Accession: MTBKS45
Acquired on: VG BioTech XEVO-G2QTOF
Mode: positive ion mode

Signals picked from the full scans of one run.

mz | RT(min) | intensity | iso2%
572.755 | 0.82 | 3.5e2 | -
487.796 | 0.83 | 7.4e2 | -
303.905 | 0.83 | 4.7e2 | -
351.890 | 0.83 | 4.4e2 | -
471.826 | 0.83 | 3.5e2 | -
303.901 | 0.83 | 7.1e2 | -
237.913 | 0.83 | 6.2e2 | -
367.873 | 0.83 | 4.2e2 | -
449.830 | 0.83 | 4.2e2 | -
153.950 | 0.83 | 7.2e2 | -
489.799 | 0.83 | 3.7e2 | -
125.987 | 0.83 | 7.1e2 | -
110.072 | 0.83 | 6.3e2 | -
378.915 | 0.83 | 4.6e2 | -
294.962 | 0.83 | 3.5e2 | -
348.903 | 0.84 | 5.9e2 | -
378.927 | 0.84 | 5.8e2 | -
264.940 | 0.84 | 7.8e2 | -
144.015 | 0.84 | 5.1e2 | -
294.952 | 0.84 | 3.5e2 | -
159.990 | 0.84 | 5.2e2 | -
159.992 | 0.84 | 4.9e2 | -
105.111 | 0.85 | 6.8e2 | -
143.052 | 0.85 | 4.1e2 | -
278.074 | 0.85 | 3.5e2 | -
200.044 | 0.85 | 7.4e2 | -
192.056 | 0.85 | 5.6e2 | -
304.151 | 0.85 | 5.6e2 | -
133.061 | 0.85 | 6.9e2 | -
134.046 | 0.85 | 5.1e2 | -
382.084 | 0.85 | 4.3e2 | -
130.527 | 0.86 | 7.5e2 | -
141.959 | 0.86 | 6.3e2 | -
383.086 | 0.86 | 3.8e2 | -
254.019 | 0.86 | 7.2e2 | -
185.030 | 0.86 | 7.1e2 | -
181.072 | 0.86 | 3.6e2 | -
291.976 | 0.86 | 4.9e2 | -
109.030 | 0.86 | 3.7e2 | -
304.154 | 0.86 | 4.9e2 | -
443.119 | 0.86 | 3.5e2 | -
185.033 | 0.87 | 7.8e2 | -
148.535 | 0.87 | 6.0e2 | -
453.082 | 0.87 | 4.0e2 | -
216.063 | 0.87 | 6.4e2 | -
261.929 | 0.87 | 8.0e2 | -
161.057 | 0.87 | 3.6e2 | -
222.060 | 0.87 | 3.6e2 | -
158.961 | 0.87 | 3.4e2 | -
453.077 | 0.87 | 3.7e2 | -
319.594 | 0.87 | 3.4e2 | -
222.993 | 0.87 | 5.6e2 | -
481.074 | 0.87 | 3.6e2 | -
213.052 | 0.88 | 3.8e2 | -
268.575 | 0.88 | 3.5e2 | -
169.047 | 0.88 | 7.1e2 | -
253.567 | 0.88 | 3.8e2 | -
410.985 | 0.88 | 3.7e2 | -
184.075 | 0.88 | 6.8e2 | -
810.275 | 0.88 | 3.4e2 | -
148.533 | 0.88 | 7.2e2 | -
427.136 | 0.88 | 5.0e2 | -
405.636 | 0.88 | 3.3e2 | -
158.964 | 0.88 | 3.7e2 | -
317.082 | 0.88 | 3.7e2 | -
342.065 | 0.89 | 4.7e2 | -
309.058 | 0.89 | 4.4e2 | -
427.130 | 0.89 | 3.4e2 | -
481.079 | 0.89 | 4.7e2 | -
132.027 | 0.89 | 4.0e2 | -
159.077 | 0.89 | 3.8e2 | -
465.092 | 0.89 | 3.5e2 | -
277.080 | 0.90 | 3.9e2 | -
410.991 | 0.90 | 4.5e2 | -
186.015 | 0.90 | 4.7e2 | -
112.897 | 0.90 | 3.5e2 | -
617.170 | 0.90 | 4.6e2 | -
322.970 | 0.90 | 3.9e2 | -
173.026 | 0.90 | 3.7e2 | -
236.998 | 0.91 | 3.5e2 | -
336.079 | 0.91 | 3.4e2 | -
285.015 | 0.91 | 8.2e2 | -
139.916 | 0.91 | 5.2e2 | -
373.024 | 0.91 | 4.8e2 | -
543.131 | 0.92 | 3.8e2 | -
143.082 | 0.93 | 5.7e2 | -
163.062 | 0.94 | 6.1e2 | -
127.040 | 0.94 | 3.4e2 | -
203.152 | 0.94 | 5.1e2 | -
255.110 | 0.95 | 4.7e2 | -
439.140 | 0.95 | 5.3e2 | -
205.083 | 0.95 | 4.2e2 | -
430.197 | 0.96 | 6.3e2 | -
694.274 | 0.96 | 4.2e2 | -
71.069 | 0.96 | 7.4e2 | -
400.114 | 0.96 | 6.8e2 | -
514.172 | 0.96 | 6.1e2 | -
617.171 | 0.96 | 5.4e2 | -
293.065 | 0.96 | 5.3e2 | -
430.190 | 0.96 | 4.1e2 | -
